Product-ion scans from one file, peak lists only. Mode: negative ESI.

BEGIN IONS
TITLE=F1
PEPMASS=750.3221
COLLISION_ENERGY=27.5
61.9883 999
209.1184 12
293.2121 34
415.1453 10
END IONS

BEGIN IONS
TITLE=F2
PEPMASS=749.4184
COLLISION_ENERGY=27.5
71.0139 71
78.9860 60
79.9574 109
80.9653 662
94.9810 150
148.9917 62
152.9867 68
164.9865 104
225.0075 186
749.4182 999
END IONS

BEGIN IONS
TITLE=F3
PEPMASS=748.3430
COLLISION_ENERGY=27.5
61.9883 999
209.1184 16
END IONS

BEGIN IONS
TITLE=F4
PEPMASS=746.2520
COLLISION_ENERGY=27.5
61.9883 999
150.0326 14
165.0559 15
END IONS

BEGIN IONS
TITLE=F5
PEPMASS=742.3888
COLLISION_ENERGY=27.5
61.9883 999
88.9882 44
116.9289 16
201.1132 15
209.1183 37
210.1220 13
277.2171 24
278.2217 17
END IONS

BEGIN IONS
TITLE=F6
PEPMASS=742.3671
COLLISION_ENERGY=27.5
61.9883 999
517.3163 14
679.3721 88
680.3751 21
END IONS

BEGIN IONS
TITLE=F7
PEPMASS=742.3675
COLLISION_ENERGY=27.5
61.9883 999
517.3185 14
679.3720 77
680.3746 17
END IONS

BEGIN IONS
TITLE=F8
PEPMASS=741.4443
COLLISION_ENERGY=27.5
61.9883 999
195.1391 87
209.1183 544
210.1216 40
211.1341 69
227.1288 64
253.0927 109
277.2172 91
295.2278 653
296.2313 68
END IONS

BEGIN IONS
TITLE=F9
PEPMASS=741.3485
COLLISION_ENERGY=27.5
61.9883 376
71.0138 30
88.9881 29
209.1183 999
210.1220 66
227.1290 263
253.0926 44
445.2080 92
637.3232 34
741.3477 318
END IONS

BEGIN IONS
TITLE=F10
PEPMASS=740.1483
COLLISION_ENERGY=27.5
61.9883 999
88.9881 67
96.9602 149
227.0350 253
255.0298 446
256.0357 81
284.0326 595
285.0400 400
677.1530 789
678.1567 198
END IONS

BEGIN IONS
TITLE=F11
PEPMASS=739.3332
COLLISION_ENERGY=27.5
61.9883 999
80.9652 61
88.9882 52
145.0297 72
207.1026 27
209.1182 61
255.0298 46
284.0328 49
285.0403 148
671.3287 33
END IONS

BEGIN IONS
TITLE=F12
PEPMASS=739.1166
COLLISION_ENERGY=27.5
173.0246 11
185.0245 23
201.0192 18
229.0143 33
245.0093 11
257.0096 16
283.9963 27
299.9911 23
300.9990 999
302.0025 88
END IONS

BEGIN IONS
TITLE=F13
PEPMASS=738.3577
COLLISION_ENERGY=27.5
61.9883 82
123.0090 104
125.0246 175
139.0039 41
151.0039 50
169.0145 174
211.0251 50
271.0463 39
675.3619 999
676.3656 237
END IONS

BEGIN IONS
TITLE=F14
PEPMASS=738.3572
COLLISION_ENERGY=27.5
61.9883 999
79.9574 15
80.9652 49
94.9810 12
225.0073 11
285.0402 11
END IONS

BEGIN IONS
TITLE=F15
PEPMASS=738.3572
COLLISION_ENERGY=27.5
61.9883 999
END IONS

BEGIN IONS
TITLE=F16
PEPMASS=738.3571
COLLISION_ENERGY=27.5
61.9883 999
209.1183 101
211.1344 10
227.1288 14
253.0927 18
293.2122 80
END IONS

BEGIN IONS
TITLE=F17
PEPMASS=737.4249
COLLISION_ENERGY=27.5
61.9883 999
80.9653 10
END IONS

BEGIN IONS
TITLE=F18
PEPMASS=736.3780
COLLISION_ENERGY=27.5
61.9883 999
209.1187 10
211.1342 10
END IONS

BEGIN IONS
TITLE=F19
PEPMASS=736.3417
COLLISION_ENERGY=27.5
59.0137 16
61.9883 999
71.0139 20
89.0245 13
101.0246 13
225.1132 18
277.2175 21
278.2206 20
397.1353 31
398.1385 25
END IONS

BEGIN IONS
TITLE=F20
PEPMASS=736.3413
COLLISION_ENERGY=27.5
61.9883 999
END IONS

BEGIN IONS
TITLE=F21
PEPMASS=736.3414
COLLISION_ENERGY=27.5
61.9883 999
71.0139 23
80.9652 37
183.1392 155
197.1183 53
209.1183 166
210.1217 25
227.1289 27
673.3461 220
674.3492 47
END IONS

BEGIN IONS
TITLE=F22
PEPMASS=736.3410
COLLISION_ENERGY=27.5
61.9883 999
END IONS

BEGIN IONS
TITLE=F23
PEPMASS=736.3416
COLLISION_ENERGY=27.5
59.0138 32
61.9883 67
123.0090 91
125.0246 140
151.0039 54
169.0144 172
211.0250 56
271.0455 37
673.3460 999
674.3491 221
END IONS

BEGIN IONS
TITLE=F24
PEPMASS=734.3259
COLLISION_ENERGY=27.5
61.9883 999
471.3482 14
END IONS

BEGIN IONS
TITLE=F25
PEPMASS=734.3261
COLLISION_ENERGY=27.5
61.9883 999
209.1184 32
210.1218 13
END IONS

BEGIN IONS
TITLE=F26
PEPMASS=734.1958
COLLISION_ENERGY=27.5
61.9883 125
107.0141 81
123.0090 105
125.0246 492
136.0168 93
151.0402 97
169.0144 630
313.0564 216
671.1990 999
672.2023 240
END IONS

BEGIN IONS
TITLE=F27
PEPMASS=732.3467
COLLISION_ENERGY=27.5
61.9883 999
END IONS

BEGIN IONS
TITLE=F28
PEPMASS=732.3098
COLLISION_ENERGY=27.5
61.9883 999
209.1183 13
517.3162 17
END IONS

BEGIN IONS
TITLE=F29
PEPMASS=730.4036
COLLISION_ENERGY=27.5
61.9883 999
END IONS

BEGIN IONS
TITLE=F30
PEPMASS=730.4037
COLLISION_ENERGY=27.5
61.9883 999
END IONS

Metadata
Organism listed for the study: Quercus aliena var. acutiserrata
Mass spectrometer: Q Exactive
Data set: Reference metabolome of Quercus aliena var. acutiserrata, several tissues, redundant spectra removed
